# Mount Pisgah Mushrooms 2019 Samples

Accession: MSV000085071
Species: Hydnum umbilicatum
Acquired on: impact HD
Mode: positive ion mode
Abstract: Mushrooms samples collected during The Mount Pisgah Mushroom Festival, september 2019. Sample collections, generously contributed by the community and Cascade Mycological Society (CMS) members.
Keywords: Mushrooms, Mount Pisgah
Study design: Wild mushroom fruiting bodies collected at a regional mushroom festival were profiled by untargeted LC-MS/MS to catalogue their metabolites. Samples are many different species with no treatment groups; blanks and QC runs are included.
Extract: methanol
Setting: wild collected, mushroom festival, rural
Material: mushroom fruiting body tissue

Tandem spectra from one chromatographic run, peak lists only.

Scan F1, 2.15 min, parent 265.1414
72.0498 58
73.0529 6
84.9321 8
93.0411 5
120.0565 100
121.0592 7
130.9769 7
131.0238 5
136.0399 11
146.0406 7
166.0660 23
191.0501 5

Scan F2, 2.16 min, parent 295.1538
86.0680 3
91.0266 16
92.0272 2
105.0433 2
107.0229 2
109.0388 2
119.0256 19
119.0525 2
121.0412 2
132.0792 3
136.0525 100
137.0561 5
145.0801 2
211.0154 2

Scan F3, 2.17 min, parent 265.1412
72.0505 68
73.0533 5
81.0419 4
103.0292 7
112.9646 4
116.0463 6
120.0561 100
121.0591 8
131.0280 6
136.9097 4
166.0649 23
177.0854 4

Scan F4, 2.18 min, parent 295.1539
73.9934 3
91.0255 13
105.0438 3
119.0251 20
136.0525 100
137.0557 7
176.9187 3

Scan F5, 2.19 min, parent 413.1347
84.0168 2
119.0096 3
120.0394 4
136.0381 100
137.0405 8
140.0427 2
162.0201 73
163.0217 6
213.1072 3
224.1251 2
230.1167 1
236.1346 9
237.1422 2
281.0856 28
282.0883 8
283.0863 1
319.1533 4
337.1682 3
337.1955 4
339.1746 2
410.1887 3

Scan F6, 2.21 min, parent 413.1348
136.0383 100
137.0382 4
162.0203 99
163.0231 4
171.0930 3
175.0951 2
203.0816 2
213.1071 3
236.1372 6
237.1317 2
259.8746 2
268.0886 2
281.0858 26
282.0858 5
293.1705 3
319.1568 3
337.1736 3

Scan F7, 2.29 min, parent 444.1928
86.0672 2
102.0290 2
136.0268 16
136.0566 2
154.0421 5
201.1113 3
213.1071 2
223.0566 2
248.1277 4
258.1070 5
276.1233 6
294.1338 17
295.1405 3
296.0993 3
298.9592 2
312.1444 100
313.1471 17
314.1174 9
315.1104 2
423.1768 2
441.1913 2

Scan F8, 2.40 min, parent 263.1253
81.0409 3
93.0402 4
103.0277 10
109.0638 4
115.0313 4
116.0456 39
120.0559 100
121.0754 7
138.1122 5
142.1036 4
166.1023 9
167.1038 4
182.1375 5
183.0083 4
184.1127 19
226.1243 7

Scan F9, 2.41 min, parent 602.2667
154.0513 7
213.1106 6
286.1049 8
294.1436 26
320.1668 6
336.1575 17
338.1759 17
339.1761 9
378.1688 6
408.1822 9
426.1921 28
427.1995 6
450.1966 10
452.2051 8
468.2051 20
469.2100 7
470.2186 71
471.2247 14
512.2371 9
584.2550 7
600.2525 23
602.2667 100

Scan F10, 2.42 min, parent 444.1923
86.0696 1
112.0256 3
136.0273 10
154.0385 2
183.0902 1
189.0704 1
248.1249 5
249.1268 2
258.1136 1
259.1057 1
266.1356 1
276.1222 6
277.1197 1
294.1336 21
295.1352 6
312.1440 100
313.1479 22
314.1136 5
314.1494 2
315.1163 1

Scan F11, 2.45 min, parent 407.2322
86.0677 24
96.0159 7
120.0562 52
128.0830 11
138.0333 7
164.0854 56
165.0895 7
168.0793 11
194.1009 10
196.1158 21
210.0958 18
212.1105 42
230.1225 100
231.1258 19
245.1701 11
258.1203 13
323.1864 91
324.1898 17
325.1997 9
353.1971 29
354.2004 7
371.2118 30

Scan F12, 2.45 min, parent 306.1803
100.0482 7
120.0562 8
121.0747 5
132.0412 15
138.1032 10
149.0752 12
166.1009 7
182.1376 7
192.1211 6
210.1320 74
226.1282 6
226.1655 6
228.1436 100
229.1472 12
242.1584 9
244.1772 23
246.1535 57
247.1607 11
252.1449 35
270.1573 11
288.1686 8
306.1797 17

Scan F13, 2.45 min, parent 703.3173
86.0316 14
86.0687 13
113.0463 20
127.0144 17
131.0581 100
149.0708 26
173.0723 100
212.0750 11
228.1182 10
257.0972 34
275.1119 44
299.1101 32
387.1789 24
405.1908 58
406.1919 12
429.1933 29
531.2255 45
532.2280 11
559.2747 10
644.0109 55
645.0240 12
703.3144 48

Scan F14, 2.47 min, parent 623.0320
289.9317 6
291.9276 4
331.9436 10
333.9372 5
351.9524 6
393.9634 20
395.9592 5
413.9689 12
415.9673 13
455.9839 15
457.9793 6
475.9900 20
477.9846 35
540.0041 98
541.0065 9
558.0151 30
623.0317 100

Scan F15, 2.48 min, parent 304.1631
72.0128 9
72.0501 9
86.0671 6
100.0136 5
118.0251 86
123.0553 8
129.0735 4
130.0398 3
132.0560 5
144.0562 6
146.0374 33
159.0703 14
170.0427 5
171.0822 5
188.0527 100
189.0549 10
205.0782 9
210.1313 15
228.1446 14
240.1444 7
244.1394 9
246.1504 6

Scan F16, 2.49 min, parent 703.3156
86.0674 14
113.0455 17
114.0299 24
127.0144 20
131.0574 74
149.0721 15
173.0724 100
174.0738 14
197.1101 15
212.0732 16
229.1013 14
257.0984 25
275.1132 59
326.1616 13
387.1825 31
405.1933 49
406.1959 13
429.1910 17
487.2404 12
531.2269 58
644.0142 76
703.3213 29

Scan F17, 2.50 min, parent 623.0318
269.9236 4
287.9345 4
289.9315 5
290.9155 4
331.9440 10
351.9488 7
353.9464 4
393.9633 16
413.9727 10
415.9660 11
455.9838 15
457.9786 5
475.9898 21
477.9850 34
478.9824 4
540.0042 83
541.0058 9
558.0146 25
623.0315 100

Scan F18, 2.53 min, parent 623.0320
269.9247 4
289.9312 5
331.9435 10
351.9516 8
393.9627 14
413.9702 10
415.9663 10
455.9821 15
457.9781 6
475.9890 18
477.9857 30
540.0036 85
541.0066 9
558.0167 27
623.0312 100

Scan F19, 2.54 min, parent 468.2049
70.0343 2
86.0665 3
110.0510 2
120.0574 3
129.0770 2
136.0451 8
143.0582 3
156.0561 2
195.0959 3
213.1067 6
240.1195 2
266.1058 2
292.1243 2
324.1496 2
336.0929 2
336.1566 100
337.1629 21
341.1077 2
351.3311 2
352.1771 2
466.2627 14
468.2044 7

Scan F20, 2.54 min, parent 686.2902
113.0461 12
114.0297 19
127.0147 23
131.0578 31
173.0728 100
212.0746 19
213.1080 11
226.1036 82
244.1123 9
268.1159 18
275.1092 16
299.1115 22
310.1609 11
352.1438 16
370.1503 11
425.1443 10
429.1882 18
550.3025 9
555.2277 10
622.0292 59
623.0311 15
626.2636 10

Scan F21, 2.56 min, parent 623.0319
125.9672 4
287.9360 4
289.9314 7
331.9448 10
351.9531 8
393.9650 17
395.9585 4
413.9699 12
415.9652 12
455.9834 18
457.9793 8
475.9906 18
477.9856 34
540.0039 86
541.0087 10
558.0146 29
623.0318 100

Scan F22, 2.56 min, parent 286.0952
77.0087 10
79.0252 23
86.0311 4
91.0269 10
93.0111 4
95.0205 6
97.0372 4
98.0329 5
103.0279 26
105.0192 5
105.0433 26
115.0282 12
119.0591 5
124.0150 100
125.0175 6
131.0260 7
133.0428 9
145.0400 6
181.1165 4
204.1209 4
226.0667 4
227.0405 4

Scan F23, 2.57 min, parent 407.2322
86.0677 8
120.0571 9
136.0379 8
164.0864 38
168.0823 12
179.0075 8
194.0998 22
196.1135 17
210.0983 18
212.1096 28
230.1235 57
231.1326 8
258.1225 12
276.1322 21
277.1734 10
278.1487 34
323.1832 100
335.1846 9
337.1982 14
338.1992 12
353.2043 19
371.2120 20

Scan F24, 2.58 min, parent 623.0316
269.9228 4
289.9308 5
290.9158 4
329.9467 4
331.9439 11
351.9499 6
353.9472 4
393.9636 22
395.9580 4
413.9709 11
415.9660 14
455.9819 16
457.9753 6
475.9895 20
477.9858 36
540.0040 90
541.0046 10
558.0160 31
623.0311 100

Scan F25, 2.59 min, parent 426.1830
116.0426 2
120.0563 3
129.0788 3
136.0376 11
138.9791 2
148.0311 4
160.0396 4
164.0365 2
173.0710 3
197.0909 2
225.1060 2
245.1208 3
258.1089 11
276.1209 21
277.1232 5
294.1305 13
295.1324 3
296.1022 100
297.1054 15
377.1739 3
395.1818 2
407.1930 5

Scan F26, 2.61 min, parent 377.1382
82.0075 1
98.9495 1
99.0168 2
120.0573 1
172.0672 20
173.0701 3
186.0836 1
190.0755 2
198.0480 9
199.0503 1
200.0619 7
202.0754 1
214.0816 2
216.0593 12
243.0728 100
244.0766 15
245.0776 1
317.1993 1
359.1249 5
377.1374 27

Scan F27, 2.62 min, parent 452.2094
120.0567 1
123.0571 2
136.0388 26
137.0385 2
162.0192 1
258.1202 5
276.1323 61
277.1366 8
278.1329 1
302.1502 3
320.1608 100
321.1641 23
322.1666 1
452.2089 14

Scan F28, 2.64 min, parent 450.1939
136.0386 1
172.0426 1
276.1329 2
282.1232 2
300.1338 15
301.1371 4
318.1456 100
319.1481 19
320.1583 5

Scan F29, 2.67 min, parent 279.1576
69.0406 9
86.0678 100
87.0712 2
91.0256 3
95.0601 3
103.0248 3
105.0438 3
109.0760 3
120.0555 46
121.0605 3
125.0353 2
136.0408 2
147.0956 2
149.0400 3
166.0650 12
182.0060 2
191.0703 2
205.0871 2
215.0441 2
218.0946 3
224.1504 3
231.0869 2

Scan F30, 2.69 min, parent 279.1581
70.0359 3
81.0428 4
84.0155 15
84.0510 2
85.0364 2
86.0679 28
91.0260 4
95.0558 4
103.0298 4
120.0561 100
121.0585 4
122.0679 2
148.9990 2
149.0414 4
149.1157 2
150.0427 2
165.9693 2
166.0674 12
169.0320 2
173.0402 2
186.0733 3
219.0809 2

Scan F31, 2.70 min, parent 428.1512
86.0686 6
116.0458 3
136.0383 96
137.0407 5
164.0365 43
165.0383 5
187.1248 4
215.0013 4
215.1212 3
236.0780 3
237.0823 3
276.1225 5
277.1243 2
294.1314 5
295.1357 2
296.1027 100
297.1053 23
363.0625 8
393.0769 3
411.2082 2
426.2237 2
428.1477 7

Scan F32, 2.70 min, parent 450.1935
102.0290 2
116.0452 2
120.0557 9
136.0521 2
171.0941 2
172.0420 3
173.1092 3
241.0897 2
253.1052 3
256.1761 2
276.1243 2
283.1309 2
300.1328 19
301.1398 5
315.1164 2
318.1453 100
319.1497 22
320.1601 4
321.1596 2
322.1413 2
408.1681 2
436.1856 2

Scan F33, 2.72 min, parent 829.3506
86.0314 9
113.0453 16
114.0294 6
127.0145 13
131.0578 46
149.0699 8
173.0722 64
212.0749 8
226.1028 8
257.0993 38
275.1111 40
299.1119 26
387.1800 16
405.1912 25
425.1485 7
429.1912 19
531.2266 100
532.2297 25
555.2269 10
703.3159 18
704.3185 7
829.3487 19

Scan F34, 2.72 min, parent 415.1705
81.0039 6
86.0314 15
99.0169 71
109.0030 10
113.0441 12
114.0295 21
116.0451 5
127.0145 100
128.0182 6
131.0578 91
132.0602 7
149.0705 10
173.0720 67
174.0746 6
202.0898 5
226.1036 6
257.0995 12
275.1106 21
286.1197 7
299.1115 8
387.1796 7
405.1912 13

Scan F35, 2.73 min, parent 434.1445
86.0665 4
99.0169 26
114.0307 9
116.0462 5
127.0151 43
131.0565 7
149.0708 4
173.0699 4
180.0457 5
211.0219 7
221.0701 4
229.0349 5
236.0826 49
238.0823 5
245.0877 100
254.0939 62
282.0653 5
286.1158 6
299.0955 5
308.1069 34
335.1002 4
341.1016 8

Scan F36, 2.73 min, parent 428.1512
127.0143 1
136.0388 100
137.0410 7
164.0359 40
165.0393 4
178.0521 2
236.0770 2
237.0883 2
258.1100 2
276.1214 4
294.1318 2
296.1023 88
297.1055 16
298.1094 2
428.1497 5

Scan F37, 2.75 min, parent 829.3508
113.0459 9
127.0147 6
131.0576 13
173.0725 25
212.0739 5
229.1022 34
257.0997 14
275.1122 26
299.1145 17
369.1703 5
383.1398 8
387.1813 19
405.1931 14
411.1813 7
429.1917 10
513.2130 8
531.2269 100
532.2296 29
555.2290 13
703.3183 12
704.3221 4
829.3477 16

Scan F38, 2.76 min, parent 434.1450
86.0673 13
99.0167 31
116.0447 9
127.0137 27
215.0447 13
219.0432 8
229.1011 10
233.0554 11
236.0819 21
245.0871 38
256.1758 38
257.0555 23
257.1800 8
263.0718 20
275.0672 11
299.0998 28
308.1070 100
309.1063 18
317.0969 9
371.1257 16
431.1818 11
431.2391 11

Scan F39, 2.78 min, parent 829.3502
113.0458 6
127.0141 6
131.0584 17
173.0725 19
212.0763 9
229.1026 21
257.0989 20
271.1162 25
275.1103 36
276.1135 7
299.1123 60
300.1166 11
369.1685 5
387.1795 16
405.1910 21
429.1919 13
531.2283 100
532.2300 27
533.2333 6
555.2269 11
703.3184 14
829.3469 17

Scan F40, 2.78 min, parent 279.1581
81.0043 4
81.0406 6
86.0681 63
93.0457 4
95.0596 4
96.0183 4
103.0252 5
109.0728 5
119.0615 4
120.0558 100
120.0832 4
121.0603 12
131.0255 6
149.0362 9
160.0554 3
162.0750 6
166.0666 19
171.0192 3
191.0699 4
191.0899 4
233.1164 5
239.0478 3

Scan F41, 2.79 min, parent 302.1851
79.0153 3
86.0683 7
107.0572 3
109.0757 6
121.0774 3
133.0768 4
136.0882 6
152.0845 7
153.0692 4
154.0999 4
164.0866 4
178.1010 3
182.0982 5
196.1144 8
197.0272 4
213.0265 4
220.1528 4
238.1660 78
239.1686 11
256.1768 100
257.1787 11
302.1866 4

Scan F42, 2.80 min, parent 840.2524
268.0482 3
289.0826 2
322.1160 2
350.0932 2
536.1393 2
538.1317 25
539.1363 11
540.1518 3
564.1355 6
565.1491 2
566.1274 100
567.1309 30
568.1369 5
584.1376 11
585.1396 3
644.0227 2
651.1850 2
696.2079 2
714.2240 9
715.2133 3
838.2551 3
840.2543 26

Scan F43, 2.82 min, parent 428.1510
70.0348 3
86.0678 3
116.0444 5
127.0157 5
136.0379 13
164.0350 8
195.0507 5
197.0493 4
211.1334 3
213.1071 3
222.0625 9
229.0621 4
234.0629 5
239.0752 9
250.0582 11
251.0670 10
294.0864 100
295.0876 18
296.1035 21
297.1064 4
298.1193 3
425.1798 4

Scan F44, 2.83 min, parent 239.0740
82.0362 11
93.0417 5
94.0388 13
95.0462 5
119.0462 6
147.0941 5
148.9840 5
157.0636 5
158.0514 5
167.0209 5
169.0827 6
192.8510 4
194.1332 5
197.0288 9
215.0413 10
217.0615 5
227.0211 5
233.0523 9
239.0742 100

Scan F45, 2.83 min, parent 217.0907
83.0200 26
92.9998 3
95.0541 3
99.0164 9
101.0327 27
111.0180 48
112.9636 5
113.0331 19
121.0437 4
127.0513 17
128.0370 6
129.0284 5
130.9758 4
138.9843 3
155.0492 100
156.0529 5
156.9964 4
158.1314 5
173.0609 52
185.0280 4
215.0438 6
217.0897 6

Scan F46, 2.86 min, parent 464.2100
136.0369 1
140.0473 1
172.0439 1
233.0514 1
276.1295 2
286.0363 2
286.1566 1
288.0263 1
296.1374 1
298.1216 2
314.1515 38
315.1521 8
316.1591 1
330.0651 17
331.0714 2
332.0640 5
332.1617 100
333.1640 19
334.1652 2
464.2132 2

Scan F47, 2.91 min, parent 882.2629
265.0483 1
538.1354 2
539.1268 2
556.1444 2
566.1285 3
580.1461 18
581.1477 5
582.1466 8
583.1480 2
584.1404 100
585.1433 31
586.1448 6
606.1456 6
607.1493 2
608.1409 86
609.1436 29
610.1454 6
626.1513 2
738.2177 3
756.2293 12
757.2321 5
882.2631 13

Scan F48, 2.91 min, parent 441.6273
81.0045 5
99.0168 85
100.0196 5
109.0026 9
127.0147 100
128.0183 6
131.0583 8
211.0000 4
229.0094 7
233.0622 12
239.0311 5
265.0498 16
266.0503 8
267.0652 9
282.0398 5
283.0623 10
284.0601 5
285.0769 8
290.1409 4
293.0498 5
308.1508 6
320.0948 7

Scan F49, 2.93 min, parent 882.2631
538.1373 3
539.1212 2
556.1424 2
566.1336 4
567.1321 2
580.1452 20
581.1471 6
582.1437 9
583.1477 2
584.1395 100
585.1418 30
586.1445 6
606.1467 7
607.1487 2
608.1405 85
609.1429 26
610.1474 5
738.2180 4
739.2172 2
756.2287 12
757.2325 6
882.2631 10

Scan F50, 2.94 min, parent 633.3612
70.0350 4
86.0688 4
98.0328 5
116.0465 3
126.0310 13
127.0336 1
167.0976 6
195.0939 19
199.1276 2
211.1284 2
213.1064 62
214.1105 4
227.1246 10
228.1284 2
310.1649 58
311.1680 11
312.1680 1
324.1820 7
325.1827 2
407.2222 100
408.2249 27
409.2268 4

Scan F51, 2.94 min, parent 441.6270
81.0040 11
99.0165 44
100.0222 6
109.0021 6
116.0471 7
127.0145 71
166.0362 6
178.0537 44
179.0549 8
197.1063 7
208.9784 6
227.1615 7
229.1356 11
250.1344 8
264.0371 8
266.0600 11
270.1885 7
272.1314 6
310.1189 100
311.1237 14
312.1331 6
336.1486 9

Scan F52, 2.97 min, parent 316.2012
69.0382 2
81.0408 2
86.0670 5
107.0576 2
121.0758 2
158.0965 3
166.1018 9
167.0831 2
178.1048 3
184.1140 24
196.1139 5
202.1270 3
234.1704 4
242.1958 2
250.1629 2
252.1817 87
253.1848 9
270.1929 100
271.1966 16
272.1992 2
314.1836 2
316.2030 3

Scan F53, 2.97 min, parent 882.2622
281.0416 3
283.0600 3
482.1066 4
556.1573 3
566.1317 4
580.1392 12
582.1489 8
584.1402 100
585.1431 28
586.1506 5
606.1481 8
608.1403 96
609.1445 24
610.1476 4
626.1489 3
738.2195 14
739.2272 6
756.2278 43
757.2312 16
758.2463 4
880.2760 3
882.2580 10

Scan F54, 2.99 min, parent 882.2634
338.1071 3
539.1224 3
566.1284 3
580.1446 18
581.1501 9
582.1440 7
584.1412 100
585.1438 21
586.1449 4
606.1425 3
608.1402 82
609.1443 24
610.1467 4
612.1880 5
626.1555 6
738.2241 13
739.2122 4
754.2429 4
756.2304 35
757.2318 18
758.2454 3
882.2624 15

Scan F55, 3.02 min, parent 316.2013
86.0679 8
93.0423 3
107.0583 3
121.0759 2
150.1047 5
166.1034 5
167.0863 3
168.1187 5
178.1028 4
184.1136 2
196.1159 16
210.1317 14
224.1871 3
234.1712 3
242.1965 3
252.1816 100
253.1858 10
254.1623 11
270.1931 100
271.1956 12
314.1689 5
316.2003 4

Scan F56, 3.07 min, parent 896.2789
223.0311 2
265.0502 2
280.0439 2
311.0563 2
390.1099 2
482.1040 2
580.1457 17
581.1519 5
596.1596 6
597.1519 3
598.1574 97
599.1575 23
600.1609 6
606.1459 7
608.1409 100
609.1463 35
610.1561 5
611.1502 2
752.2382 2
770.2399 12
771.2438 4
896.2744 9

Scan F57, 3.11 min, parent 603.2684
209.0324 2
227.0435 31
228.0469 4
233.0627 1
245.0552 45
246.0588 5
263.0666 54
264.0701 5
281.0800 3
415.1571 100
416.1620 24
417.1646 4
419.1533 1
433.1688 4
434.1639 1

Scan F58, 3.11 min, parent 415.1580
86.0314 11
86.0676 6
140.0457 6
153.0001 7
189.0226 8
198.1307 5
209.0308 24
227.0445 78
228.0472 5
245.0554 100
246.0573 8
252.1798 6
263.0664 59
264.0721 9
270.1944 8
293.1455 6
310.2364 5
321.1427 13
322.1410 5
412.2309 6
413.1705 10
413.2955 17

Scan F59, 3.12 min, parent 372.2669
95.0581 5
109.0752 2
112.0854 2
114.0292 2
119.0600 2
132.0061 2
132.0414 11
156.1170 86
157.1200 8
172.1493 2
174.1291 86
175.1322 7
184.1140 2
198.1317 3
202.1264 15
216.1425 12
252.1454 2
314.2229 16
315.2259 3
336.2434 4
354.2547 8
372.2664 100

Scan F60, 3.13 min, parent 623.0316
289.9316 5
331.9447 7
351.9521 5
393.9626 15
413.9692 11
415.9666 12
455.9827 13
457.9770 5
475.9894 12
477.9843 27
540.0037 76
541.0067 8
558.0142 22
623.0315 100

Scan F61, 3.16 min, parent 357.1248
109.0021 21
115.0273 23
128.0382 30
141.0466 30
152.0402 62
153.0474 55
157.0439 20
161.0393 21
165.0497 100
166.0556 37
167.0655 29
169.0448 21
178.0582 42
179.0648 28
181.0459 30
195.0624 26
207.0637 18
209.0413 20
209.0791 22
211.0583 18
223.0574 26
237.0775 18

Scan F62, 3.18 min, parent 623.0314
287.9361 4
331.9449 8
351.9521 7
353.9475 5
393.9624 15
413.9707 11
415.9676 9
455.9824 14
457.9757 4
475.9897 14
477.9851 29
540.0042 76
541.0050 8
558.0148 27
623.0309 100

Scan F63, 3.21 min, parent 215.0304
77.0084 14
79.0245 10
88.9521 9
91.0261 61
92.0330 8
93.0410 9
95.0210 29
103.0270 20
105.0432 31
107.0233 9
109.0024 100
109.0381 8
114.9682 8
116.9655 12
121.0393 29
121.0769 8
131.0653 8
133.0415 10
149.0378 70
163.0533 9
179.0497 10
180.9958 9
